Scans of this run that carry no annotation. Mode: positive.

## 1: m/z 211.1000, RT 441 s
[86.0752, 55], [98.0384, 120], [114.0144, 21], [114.0668, 51]
[117.0346, 26], [154.0347, 36], [155.0497, 20], [155.1198, 27]
[168.1052, 23], [168.1358, 21], [183.1109, 60], [193.0553, 24]
[196.0598, 22], [211.1000, 999]

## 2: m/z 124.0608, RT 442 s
[79.0361, 151], [96.0240, 69], [124.0629, 999]

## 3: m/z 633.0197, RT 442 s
[208.9721, 30], [224.9945, 51], [267.0595, 39], [283.9781, 31]
[286.9491, 79], [298.9931, 45], [299.9976, 34], [355.0050, 44]
[356.0007, 49], [356.9961, 72], [371.0384, 33], [372.0180, 33]
[373.0183, 59], [633.0198, 999]

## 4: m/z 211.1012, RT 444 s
[86.0764, 116], [98.0400, 153], [109.0644, 17], [110.0688, 18]
[138.0969, 47], [140.1118, 25], [154.0386, 20], [155.1199, 38]
[183.1117, 24], [183.1347, 24], [190.0531, 19], [194.0863, 34]
[207.0907, 17], [211.1003, 999]

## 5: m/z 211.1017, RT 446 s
[86.0793, 160], [87.0792, 17], [98.0408, 33], [127.0588, 16]
[138.0995, 34], [151.0847, 16], [154.0413, 99], [155.1230, 43]
[169.0442, 15], [175.0855, 13], [183.1113, 65], [184.0984, 15]
[184.1282, 21], [211.1020, 999]

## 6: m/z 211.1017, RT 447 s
[82.9299, 25], [86.0789, 170], [98.0387, 94], [114.0698, 49]
[138.0997, 48], [139.1048, 24], [151.0327, 32], [154.0424, 101]
[155.1274, 64], [166.0869, 36], [183.1132, 63], [194.0820, 25]
[195.0437, 29], [211.1012, 999]

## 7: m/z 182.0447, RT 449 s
[85.0256, 92], [95.0331, 69], [108.0580, 123], [111.0698, 61]
[125.0396, 150], [138.0354, 85], [138.0526, 88], [139.0541, 73]
[140.0414, 154], [163.0543, 81], [164.0197, 88], [164.0404, 73]
[165.0714, 85], [182.0452, 999]

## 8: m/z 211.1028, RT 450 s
[86.0783, 145], [98.0376, 90], [100.0529, 14], [114.0649, 12]
[138.1008, 25], [154.0419, 73], [155.1080, 18], [157.1122, 22]
[183.0880, 26], [183.1122, 22], [184.1130, 16], [194.0811, 25]
[195.0774, 18], [211.1031, 999]

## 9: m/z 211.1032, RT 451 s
[86.0786, 172], [95.0320, 22], [98.0422, 39], [114.0654, 51]
[140.1146, 21], [154.0391, 21], [155.1231, 35], [167.1262, 22]
[183.1153, 47], [184.1174, 35], [185.1312, 30], [194.0743, 22]
[195.0548, 23], [211.1035, 999]

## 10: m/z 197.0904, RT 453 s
[98.0417, 36], [100.0531, 26], [113.0933, 19], [124.0879, 118]
[141.1126, 83], [150.0624, 30], [153.1110, 19], [154.0454, 113]
[156.9614, 34], [169.1002, 161], [171.1043, 31], [178.0536, 30]
[197.0899, 999]

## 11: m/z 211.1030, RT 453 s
[86.0787, 157], [87.0822, 23], [98.0251, 37], [112.0977, 20]
[113.9756, 24], [129.0998, 23], [136.0847, 31], [137.0439, 26]
[154.0452, 54], [165.0220, 34], [166.0903, 24], [183.1077, 40]
[195.0519, 27], [211.1039, 999]

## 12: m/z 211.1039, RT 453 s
[83.9901, 21], [86.0788, 189], [87.0841, 19], [98.0395, 22]
[99.0470, 30], [114.0678, 44], [115.9736, 27], [136.0880, 30]
[138.1013, 147], [155.1246, 33], [166.0919, 42], [168.1064, 21]
[183.1138, 111], [211.1042, 999]

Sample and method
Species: Escherichia coli
MS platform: maXis 4G
Study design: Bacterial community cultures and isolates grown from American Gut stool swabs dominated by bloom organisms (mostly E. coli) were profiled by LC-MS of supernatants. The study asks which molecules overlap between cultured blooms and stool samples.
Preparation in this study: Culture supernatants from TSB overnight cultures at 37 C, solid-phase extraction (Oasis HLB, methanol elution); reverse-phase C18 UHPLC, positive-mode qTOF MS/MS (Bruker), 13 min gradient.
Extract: solid-phase extraction, methanol eluate
Material: culture supernatant
Medium: tryptic soy broth
Study: AMG Bloom Attack
Tags: bacteria, cultures, bloom
